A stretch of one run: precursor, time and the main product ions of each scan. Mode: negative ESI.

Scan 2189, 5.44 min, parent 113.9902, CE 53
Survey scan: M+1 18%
69.9995  100%; 68.9960  99%; 92.3970  66%; 85.9447  62%; 100.6373  59%; 63.8817  56%; 51.1792  47%

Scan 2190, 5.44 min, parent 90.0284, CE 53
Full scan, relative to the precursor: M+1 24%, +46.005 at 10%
90.0285  100%; 70.5172  59%; 54.9998  54%; 55.7910  54%; 68.4649  50%

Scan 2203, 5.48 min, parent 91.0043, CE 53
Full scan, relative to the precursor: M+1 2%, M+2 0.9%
62.2388  100%; 54.2781  88%; 81.7041  85%; 56.3650  84%

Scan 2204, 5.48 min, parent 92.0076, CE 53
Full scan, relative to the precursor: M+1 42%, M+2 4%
90.0905  100%; 52.4445  78%; 78.6437  74%; 57.6611  71%; 60.5977  69%

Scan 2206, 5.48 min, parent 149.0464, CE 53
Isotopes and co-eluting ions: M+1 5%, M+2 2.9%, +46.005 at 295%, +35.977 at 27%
59.0139  100%; 81.1512  48%; 63.3519  43%; 79.2358  42%; 73.8872  40%; 58.4504  39%; 61.1888  38%

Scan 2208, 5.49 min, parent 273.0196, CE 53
68.9961  100%; 187.0790  93%; 115.0835  92%; 62.0302  78%

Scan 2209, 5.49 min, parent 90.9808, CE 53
82.3476  100%; 84.0815  99%; 61.2895  94%; 72.9604  88%; 51.3960  81%; 62.5900  79%; 78.5255  79%

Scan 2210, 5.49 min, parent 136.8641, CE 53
136.8641  100%; 91.9923  50%; 89.1247  41%; 88.0845  38%

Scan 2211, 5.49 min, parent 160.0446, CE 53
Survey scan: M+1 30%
89.9780  100%; 91.9904  98%; 61.8238  88%; 59.5419  86%; 50.3092  85%; 59.4139  80%

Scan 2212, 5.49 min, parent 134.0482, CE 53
134.0487  100%; 113.5863  83%; 75.4989  62%; 57.1416  61%; 56.1167  59%; 131.5141  58%; 95.1535  57%; 70.4830  56%; 57.2167  54%; 50.1787  52%;
57.0627  52%; 53.2777  50%

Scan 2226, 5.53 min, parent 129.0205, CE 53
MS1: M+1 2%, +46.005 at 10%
85.0300  100%; 84.9438  63%; 66.0403  19%; 53.9471  17%

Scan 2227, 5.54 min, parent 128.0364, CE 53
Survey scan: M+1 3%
128.0367  100%; 62.5539  15%; 67.2817  15%; 101.9750  14%; 50.4215  13%; 88.9241  13%; 54.3836  13%

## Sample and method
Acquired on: Thermo Q Exactive Orbitrap
This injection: run type: pooled QC; treatment group: Quality Control; material: Duodenum; chromatography: HILIC; Merck SeQuant ZIC-HILIC (150 x 2.1 mm, 5 µm); sample source: Quality Control
Project: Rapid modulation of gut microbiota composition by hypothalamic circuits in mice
